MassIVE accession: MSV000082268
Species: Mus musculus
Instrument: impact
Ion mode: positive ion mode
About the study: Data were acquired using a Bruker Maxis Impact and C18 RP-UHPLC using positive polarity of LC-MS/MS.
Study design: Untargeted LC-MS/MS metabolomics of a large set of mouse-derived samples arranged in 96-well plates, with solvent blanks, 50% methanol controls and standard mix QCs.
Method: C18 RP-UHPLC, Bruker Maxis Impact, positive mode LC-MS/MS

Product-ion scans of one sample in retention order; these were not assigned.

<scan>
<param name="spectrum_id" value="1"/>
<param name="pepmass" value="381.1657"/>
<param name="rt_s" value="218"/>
<mz_array>91.054 119.048 136.075 137.078 233.102 299.137 313.142 321.151 363.165 363.659</mz_array>
<intensity_array>0.12 0.24 1.00 0.09 0.09 0.13 0.10 0.19 0.06 0.06</intensity_array>
</scan>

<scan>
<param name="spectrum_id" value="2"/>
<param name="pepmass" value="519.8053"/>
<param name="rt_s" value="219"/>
<mz_array>70.065 120.079 155.080 169.132 170.136 197.127 336.200 393.221 410.249 459.230</mz_array>
<intensity_array>0.19 0.08 0.21 1.00 0.11 0.33 0.07 0.08 0.07 0.08</intensity_array>
</scan>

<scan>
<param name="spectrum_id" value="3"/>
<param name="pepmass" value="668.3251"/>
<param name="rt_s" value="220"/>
<mz_array>120.080 136.075 199.106 227.101 228.104 243.133 261.142 283.142 358.195 359.198</mz_array>
<intensity_array>0.11 0.17 0.29 0.47 0.06 0.19 0.10 0.18 1.00 0.21</intensity_array>
</scan>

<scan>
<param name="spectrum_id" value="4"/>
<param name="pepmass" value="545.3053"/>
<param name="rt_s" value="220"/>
<mz_array>159.091 160.094 170.059 187.085 204.112 215.116 287.149 298.117 315.143 316.146</mz_array>
<intensity_array>1.00 0.11 0.39 0.18 0.36 0.11 0.09 0.30 0.45 0.09</intensity_array>
</scan>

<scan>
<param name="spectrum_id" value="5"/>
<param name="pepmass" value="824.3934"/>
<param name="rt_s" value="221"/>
<mz_array>120.080 226.117 296.159 323.169 331.159 395.226 428.212 429.215 526.266 685.818</mz_array>
<intensity_array>0.08 0.12 0.07 0.11 0.32 0.11 1.00 0.23 0.10 0.07</intensity_array>
</scan>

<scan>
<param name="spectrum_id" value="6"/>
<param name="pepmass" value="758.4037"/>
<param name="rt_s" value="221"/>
<mz_array>217.132 227.101 245.126 268.165 344.180 345.183 491.247 588.299 589.302 758.403</mz_array>
<intensity_array>0.19 0.28 0.11 0.10 1.00 0.19 0.11 0.31 0.13 0.09</intensity_array>
</scan>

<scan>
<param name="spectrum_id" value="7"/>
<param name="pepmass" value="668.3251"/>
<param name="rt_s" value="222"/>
<mz_array>120.080 136.075 199.106 227.101 228.104 243.132 261.142 283.142 358.195 359.198</mz_array>
<intensity_array>0.12 0.18 0.30 0.50 0.06 0.19 0.09 0.18 1.00 0.20</intensity_array>
</scan>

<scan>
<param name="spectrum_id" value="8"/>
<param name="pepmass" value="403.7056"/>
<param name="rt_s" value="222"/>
<mz_array>70.066 120.080 121.084 141.101 169.096 217.132 219.148 245.113 247.142 318.178</mz_array>
<intensity_array>0.15 1.00 0.11 0.16 0.17 0.29 0.50 0.40 0.30 0.09</intensity_array>
</scan>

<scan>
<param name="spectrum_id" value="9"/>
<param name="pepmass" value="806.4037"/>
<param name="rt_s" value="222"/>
<mz_array>217.132 245.112 246.116 247.142 392.181 489.231 490.234 560.268 562.298 806.403</mz_array>
<intensity_array>0.14 1.00 0.13 0.11 0.10 0.42 0.12 0.15 0.09 0.16</intensity_array>
</scan>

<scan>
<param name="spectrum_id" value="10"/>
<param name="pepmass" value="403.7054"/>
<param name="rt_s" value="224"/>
<mz_array>70.065 120.080 121.083 136.075 141.101 169.096 217.132 219.147 245.112 247.143</mz_array>
<intensity_array>0.18 1.00 0.10 0.23 0.17 0.10 0.23 0.51 0.37 0.30</intensity_array>
</scan>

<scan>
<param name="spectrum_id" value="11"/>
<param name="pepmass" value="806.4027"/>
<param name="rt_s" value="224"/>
<mz_array>217.132 245.112 246.115 247.142 316.163 392.180 489.231 490.233 560.267 806.402</mz_array>
<intensity_array>0.14 1.00 0.12 0.12 0.09 0.09 0.35 0.10 0.13 0.12</intensity_array>
</scan>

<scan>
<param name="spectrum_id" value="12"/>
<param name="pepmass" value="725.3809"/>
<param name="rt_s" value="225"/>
<mz_array>136.074 183.148 203.137 211.142 292.126 299.136 300.140 300.189 301.192 327.131</mz_array>
<intensity_array>0.34 0.41 0.16 0.42 0.12 0.47 0.10 1.00 0.16 0.36</intensity_array>
</scan>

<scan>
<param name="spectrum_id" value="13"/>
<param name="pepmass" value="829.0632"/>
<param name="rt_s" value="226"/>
<mz_array>120.080 226.116 296.157 323.169 345.174 395.225 428.210 442.225 443.229 526.264</mz_array>
<intensity_array>0.12 0.20 0.11 0.22 0.31 0.17 0.13 1.00 0.28 0.12</intensity_array>
</scan>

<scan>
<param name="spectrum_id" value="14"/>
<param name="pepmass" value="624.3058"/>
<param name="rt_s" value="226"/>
<mz_array>477.984 540.001 558.010 622.023</mz_array>
<intensity_array>0.04 0.11 0.04 1.00</intensity_array>
</scan>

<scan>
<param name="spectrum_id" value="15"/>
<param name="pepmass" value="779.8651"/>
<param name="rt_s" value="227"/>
<mz_array>136.074 157.095 166.084 185.090 235.141 253.116 263.136 350.167 351.170 497.265</mz_array>
<intensity_array>0.33 0.18 0.13 0.30 0.29 0.24 0.15 1.00 0.23 0.15</intensity_array>
</scan>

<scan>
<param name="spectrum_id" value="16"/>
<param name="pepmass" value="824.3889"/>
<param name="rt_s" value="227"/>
<mz_array>120.079 226.116 278.146 323.168 331.157 395.225 428.209 429.212 442.224 526.263</mz_array>
<intensity_array>0.09 0.14 0.09 0.14 0.32 0.14 1.00 0.23 0.17 0.12</intensity_array>
</scan>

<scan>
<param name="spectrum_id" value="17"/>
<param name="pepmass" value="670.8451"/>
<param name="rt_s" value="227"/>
<mz_array>110.070 129.100 136.074 173.127 201.121 217.130 270.116 300.189 634.321 635.327</mz_array>
<intensity_array>0.29 0.43 0.78 0.62 1.00 0.32 0.36 0.35 0.61 0.27</intensity_array>
</scan>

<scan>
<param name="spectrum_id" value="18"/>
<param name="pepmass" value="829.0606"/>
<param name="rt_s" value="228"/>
<mz_array>120.079 195.110 226.115 323.167 345.174 395.223 428.209 429.211 442.225 443.228</mz_array>
<intensity_array>0.18 0.15 0.23 0.27 0.34 0.19 0.36 0.18 1.00 0.28</intensity_array>
</scan>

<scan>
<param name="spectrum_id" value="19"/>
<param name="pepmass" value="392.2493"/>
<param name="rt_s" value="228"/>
<mz_array>86.096 120.079 121.082 233.162 245.182</mz_array>
<intensity_array>0.17 1.00 0.10 0.21 0.06</intensity_array>
</scan>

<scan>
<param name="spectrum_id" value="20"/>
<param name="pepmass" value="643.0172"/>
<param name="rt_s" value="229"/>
<mz_array>86.095 129.100 136.073 155.079 183.146 249.156 268.162 351.198 464.746 530.332</mz_array>
<intensity_array>0.17 0.23 1.00 0.32 0.28 0.54 0.19 0.29 0.18 0.22</intensity_array>
</scan>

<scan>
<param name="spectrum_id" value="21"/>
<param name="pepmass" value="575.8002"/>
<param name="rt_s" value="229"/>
<mz_array>110.070 120.079 171.073 187.104 189.084 217.079 223.152 229.151 251.146 365.189</mz_array>
<intensity_array>0.96 0.50 0.45 0.32 0.73 1.00 0.34 0.87 0.36 0.42</intensity_array>
</scan>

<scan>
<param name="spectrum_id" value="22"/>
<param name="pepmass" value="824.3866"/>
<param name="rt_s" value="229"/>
<mz_array>120.079 226.115 296.157 323.167 331.156 395.224 428.208 429.211 442.223 526.263</mz_array>
<intensity_array>0.12 0.17 0.10 0.16 0.30 0.15 1.00 0.24 0.36 0.13</intensity_array>
</scan>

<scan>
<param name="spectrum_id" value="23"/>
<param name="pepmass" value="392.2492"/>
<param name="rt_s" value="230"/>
<mz_array>86.096 120.079 121.082 233.162 245.183</mz_array>
<intensity_array>0.16 1.00 0.10 0.15 0.04</intensity_array>
</scan>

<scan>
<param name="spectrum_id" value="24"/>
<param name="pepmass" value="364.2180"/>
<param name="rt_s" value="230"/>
<mz_array>86.096 120.079 121.082 146.115 191.115 293.183</mz_array>
<intensity_array>0.05 1.00 0.08 0.16 0.19 0.03</intensity_array>
</scan>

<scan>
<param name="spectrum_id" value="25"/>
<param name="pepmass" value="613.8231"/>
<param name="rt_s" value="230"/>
<mz_array>120.079 136.074 156.074 173.126 201.121 217.130 300.187 337.219 366.211 520.280</mz_array>
<intensity_array>0.28 0.28 0.42 0.86 1.00 0.26 0.35 0.33 0.22 0.85</intensity_array>
</scan>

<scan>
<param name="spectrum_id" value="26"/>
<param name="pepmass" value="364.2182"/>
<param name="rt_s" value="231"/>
<mz_array>86.096 120.079 121.082 146.115 191.114</mz_array>
<intensity_array>0.07 1.00 0.08 0.18 0.14</intensity_array>
</scan>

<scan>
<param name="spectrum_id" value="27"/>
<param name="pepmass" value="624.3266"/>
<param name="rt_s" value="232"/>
<mz_array>477.982 539.998 558.008 622.021</mz_array>
<intensity_array>0.05 0.11 0.04 1.00</intensity_array>
</scan>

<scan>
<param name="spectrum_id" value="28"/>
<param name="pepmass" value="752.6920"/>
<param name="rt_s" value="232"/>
<mz_array>120.079 195.111 213.121 226.115 278.148 323.167 331.158 395.223 428.209 442.225</mz_array>
<intensity_array>0.36 0.34 0.66 0.40 0.38 0.32 0.45 0.44 1.00 0.67</intensity_array>
</scan>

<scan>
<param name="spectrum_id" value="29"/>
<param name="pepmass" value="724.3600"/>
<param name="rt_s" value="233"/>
<mz_array>86.096 132.100 169.131 187.141 197.125 215.136 233.146 326.167 327.168 475.211</mz_array>
<intensity_array>0.23 0.21 0.63 0.21 0.51 0.26 1.00 0.72 0.23 0.22</intensity_array>
</scan>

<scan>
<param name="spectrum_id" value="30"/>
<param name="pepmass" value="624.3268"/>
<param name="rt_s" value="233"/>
<mz_array>110.070 116.069 217.079 477.982 539.998 558.009 622.020</mz_array>
<intensity_array>0.03 0.06 0.06 0.04 0.12 0.03 1.00</intensity_array>
</scan>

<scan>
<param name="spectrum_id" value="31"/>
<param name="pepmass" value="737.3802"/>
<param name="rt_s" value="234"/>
<mz_array>136.073 169.131 197.125 279.130 307.125 436.167 519.801 520.301 729.394 730.398</mz_array>
<intensity_array>0.39 0.56 0.41 1.00 0.78 0.24 0.35 0.25 0.68 0.32</intensity_array>
</scan>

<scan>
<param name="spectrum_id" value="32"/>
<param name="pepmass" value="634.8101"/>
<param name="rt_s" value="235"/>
<mz_array>70.065 136.074 228.131 233.126 243.105 279.130 280.133 357.148 470.230 617.295</mz_array>
<intensity_array>0.09 0.09 0.10 0.13 0.09 1.00 0.17 0.11 0.09 0.10</intensity_array>
</scan>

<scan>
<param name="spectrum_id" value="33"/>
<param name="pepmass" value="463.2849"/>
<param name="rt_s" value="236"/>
<mz_array>86.096 120.079 121.082 132.100 191.115 192.118 219.109 220.112 233.161 245.182</mz_array>
<intensity_array>0.21 1.00 0.09 0.03 0.80 0.11 0.31 0.05 0.10 0.17</intensity_array>
</scan>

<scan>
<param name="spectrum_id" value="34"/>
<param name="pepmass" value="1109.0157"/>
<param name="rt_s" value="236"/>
<mz_array>183.147 211.141 212.100 415.228 416.231 845.398 950.944 951.446 951.947 1109.016</mz_array>
<intensity_array>0.13 0.21 0.33 0.82 0.20 0.14 0.50 0.45 0.26 1.00</intensity_array>
</scan>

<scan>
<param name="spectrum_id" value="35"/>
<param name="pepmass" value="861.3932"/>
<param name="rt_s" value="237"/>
<mz_array>136.074 157.095 185.089 253.114 299.134 327.129 328.132 350.166 351.170 426.197</mz_array>
<intensity_array>0.21 0.10 0.25 0.17 0.40 0.53 0.11 1.00 0.21 0.14</intensity_array>
</scan>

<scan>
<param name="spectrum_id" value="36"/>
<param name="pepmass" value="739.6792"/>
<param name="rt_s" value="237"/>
<mz_array>146.058 159.089 183.147 188.068 189.071 203.063 205.094 211.141 212.100 415.227</mz_array>
<intensity_array>0.13 0.16 0.30 1.00 0.12 0.12 0.42 0.20 0.50 0.23</intensity_array>
</scan>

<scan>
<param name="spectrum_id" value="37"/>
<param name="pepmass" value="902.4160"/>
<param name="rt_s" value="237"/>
<mz_array>120.079 207.110 227.099 235.104 358.192 359.195 382.170 383.174 521.253 902.416</mz_array>
<intensity_array>0.15 0.09 0.21 0.36 1.00 0.20 0.48 0.11 0.17 0.10</intensity_array>
</scan>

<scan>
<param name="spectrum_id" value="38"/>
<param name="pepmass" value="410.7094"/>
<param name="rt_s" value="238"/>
<mz_array>70.065 120.079 121.082 141.100 162.073 169.094 217.130 219.146 247.140 259.124</mz_array>
<intensity_array>0.17 1.00 0.10 0.14 0.12 0.14 0.26 0.49 0.27 0.28</intensity_array>
</scan>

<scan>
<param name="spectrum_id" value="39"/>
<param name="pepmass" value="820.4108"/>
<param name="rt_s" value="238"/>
<mz_array>217.130 245.124 247.140 259.125 260.128 318.176 503.242 504.245 574.278 820.410</mz_array>
<intensity_array>0.12 0.09 0.10 1.00 0.14 0.08 0.30 0.09 0.11 0.13</intensity_array>
</scan>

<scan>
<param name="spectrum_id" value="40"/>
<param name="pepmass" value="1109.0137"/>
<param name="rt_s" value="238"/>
<mz_array>183.146 211.140 212.100 415.227 416.230 422.233 950.942 951.444 951.946 1109.013</mz_array>
<intensity_array>0.16 0.25 0.39 1.00 0.22 0.13 0.42 0.37 0.21 0.68</intensity_array>
</scan>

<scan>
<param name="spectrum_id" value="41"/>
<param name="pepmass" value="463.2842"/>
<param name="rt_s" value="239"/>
<mz_array>84.079 86.095 110.069 120.078 129.099 191.114 192.119 219.109 233.162 245.184</mz_array>
<intensity_array>0.12 0.22 0.10 1.00 0.17 0.57 0.08 0.27 0.09 0.12</intensity_array>
</scan>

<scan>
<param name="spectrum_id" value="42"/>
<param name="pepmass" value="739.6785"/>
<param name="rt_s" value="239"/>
<mz_array>86.095 146.058 159.088 183.146 188.068 189.070 205.093 211.140 212.099 415.226</mz_array>
<intensity_array>0.19 0.18 0.19 0.36 1.00 0.16 0.43 0.20 0.49 0.16</intensity_array>
</scan>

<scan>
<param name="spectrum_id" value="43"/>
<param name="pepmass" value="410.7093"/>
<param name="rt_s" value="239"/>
<mz_array>70.065 120.079 121.081 141.100 147.042 177.051 217.130 219.145 247.139 259.125</mz_array>
<intensity_array>0.16 1.00 0.11 0.12 0.17 0.32 0.16 0.40 0.17 0.19</intensity_array>
</scan>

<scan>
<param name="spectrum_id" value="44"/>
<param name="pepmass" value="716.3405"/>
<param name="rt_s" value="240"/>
<mz_array>136.073 233.125 234.127 243.104 261.118 345.140 357.147 442.189 443.194 617.293</mz_array>
<intensity_array>0.53 1.00 0.17 0.18 0.67 0.39 0.21 0.91 0.26 0.36</intensity_array>
</scan>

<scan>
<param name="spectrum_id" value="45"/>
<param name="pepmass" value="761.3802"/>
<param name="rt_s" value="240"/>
<mz_array>120.078 244.124 269.101 323.166 380.165 392.187 397.159 410.195 485.231 673.331</mz_array>
<intensity_array>0.44 0.47 0.44 0.67 0.47 1.00 0.44 0.48 0.48 0.50</intensity_array>
</scan>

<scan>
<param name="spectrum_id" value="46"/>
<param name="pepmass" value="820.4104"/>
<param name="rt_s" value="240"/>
<mz_array>120.079 217.129 259.124 260.129 331.156 428.207 442.224 503.241 504.246 820.411</mz_array>
<intensity_array>0.20 0.22 1.00 0.14 0.15 0.42 0.14 0.25 0.13 0.13</intensity_array>
</scan>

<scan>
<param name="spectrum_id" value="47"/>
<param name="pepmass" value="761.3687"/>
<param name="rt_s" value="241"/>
<mz_array>120.078 244.122 269.098 295.131 323.162 380.160 392.180 410.190 485.224 673.321</mz_array>
<intensity_array>0.43 0.46 0.51 0.42 0.58 0.54 1.00 0.45 0.50 0.43</intensity_array>
</scan>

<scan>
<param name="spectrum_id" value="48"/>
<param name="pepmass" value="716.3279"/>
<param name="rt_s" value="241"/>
<mz_array>120.077 129.098 136.070 228.127 233.121 261.116 345.134 442.184 443.184 617.287</mz_array>
<intensity_array>0.22 0.39 0.50 0.20 1.00 0.55 0.39 0.84 0.21 0.22</intensity_array>
</scan>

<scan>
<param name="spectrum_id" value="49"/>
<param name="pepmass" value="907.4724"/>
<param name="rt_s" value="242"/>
<mz_array>217.126 227.096 245.120 344.171 345.174 562.285 588.285 589.288 659.320 905.448</mz_array>
<intensity_array>0.10 0.14 0.10 1.00 0.18 0.16 0.74 0.25 0.20 0.42</intensity_array>
</scan>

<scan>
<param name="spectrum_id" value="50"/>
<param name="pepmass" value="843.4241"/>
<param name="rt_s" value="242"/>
<mz_array>116.068 136.071 181.090 183.143 217.118 263.131 292.119 391.219 537.287 638.332</mz_array>
<intensity_array>0.26 1.00 0.31 0.31 0.34 0.27 0.32 0.28 0.23 0.26</intensity_array>
</scan>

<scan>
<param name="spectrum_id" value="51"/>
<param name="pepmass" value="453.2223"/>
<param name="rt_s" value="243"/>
<mz_array>70.063 120.075 169.090 199.099 217.124 219.139 227.093 245.117 247.133 318.167</mz_array>
<intensity_array>0.18 1.00 0.20 0.18 0.51 0.43 0.20 0.27 0.38 0.16</intensity_array>
</scan>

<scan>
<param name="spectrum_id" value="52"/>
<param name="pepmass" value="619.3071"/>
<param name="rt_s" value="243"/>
<mz_array>120.076 217.124 219.140 227.093 245.117 247.133 326.157 351.187 477.968 539.983</mz_array>
<intensity_array>0.81 0.30 1.00 0.37 0.19 0.54 0.35 0.25 0.23 0.59</intensity_array>
</scan>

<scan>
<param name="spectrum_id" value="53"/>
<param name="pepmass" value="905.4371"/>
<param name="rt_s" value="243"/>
<mz_array>217.124 227.093 245.117 344.167 345.170 562.278 588.277 589.280 659.312 905.438</mz_array>
<intensity_array>0.12 0.15 0.11 1.00 0.18 0.13 0.60 0.22 0.19 0.28</intensity_array>
</scan>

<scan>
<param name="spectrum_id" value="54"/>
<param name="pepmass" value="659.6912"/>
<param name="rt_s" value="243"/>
<mz_array>129.096 130.060 159.085 200.130 231.160 439.726 440.228 496.267 539.288 595.828</mz_array>
<intensity_array>1.00 0.32 0.83 0.28 0.20 0.44 0.25 0.23 0.24 0.22</intensity_array>
</scan>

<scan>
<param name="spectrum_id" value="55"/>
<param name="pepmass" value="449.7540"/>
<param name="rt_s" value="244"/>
<mz_array>120.076 130.044 147.070 171.141 195.104 199.135 217.124 219.139 245.118 342.166</mz_array>
<intensity_array>1.00 0.71 0.71 0.73 0.32 0.51 0.66 0.30 0.51 0.54</intensity_array>
</scan>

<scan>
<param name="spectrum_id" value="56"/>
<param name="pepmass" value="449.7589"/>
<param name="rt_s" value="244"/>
<mz_array>120.077 126.051 130.045 147.071 171.144 195.105 199.138 217.127 245.120 342.171</mz_array>
<intensity_array>1.00 0.18 0.69 0.69 0.71 0.26 0.50 0.56 0.40 0.45</intensity_array>
</scan>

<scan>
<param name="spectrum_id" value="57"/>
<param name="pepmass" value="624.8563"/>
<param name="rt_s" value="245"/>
<mz_array>169.128 197.122 229.147 477.974 539.988 557.997 622.008 623.011 624.856</mz_array>
<intensity_array>0.23 0.14 0.11 0.04 0.11 0.04 1.00 0.17 0.05</intensity_array>
</scan>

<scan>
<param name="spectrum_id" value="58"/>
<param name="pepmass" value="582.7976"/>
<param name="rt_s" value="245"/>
<mz_array>110.068 171.071 187.102 189.081 217.075 243.163 251.142 343.150 365.181 494.219</mz_array>
<intensity_array>0.72 0.40 0.26 0.69 1.00 0.90 0.27 0.23 0.30 0.31</intensity_array>
</scan>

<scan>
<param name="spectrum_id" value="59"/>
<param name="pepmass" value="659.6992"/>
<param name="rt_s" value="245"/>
<mz_array>101.068 129.098 130.061 136.071 159.087 200.133 231.164 339.191 476.271 589.348</mz_array>
<intensity_array>0.21 1.00 0.24 0.75 0.68 0.23 0.24 0.32 0.34 0.28</intensity_array>
</scan>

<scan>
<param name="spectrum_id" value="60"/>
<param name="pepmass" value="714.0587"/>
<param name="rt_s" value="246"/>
<mz_array>129.099 130.062 159.088 200.135 231.165 315.139 620.829 621.331 677.371 677.871</mz_array>
<intensity_array>1.00 0.32 1.00 0.29 0.21 0.23 0.42 0.29 0.38 0.28</intensity_array>
</scan>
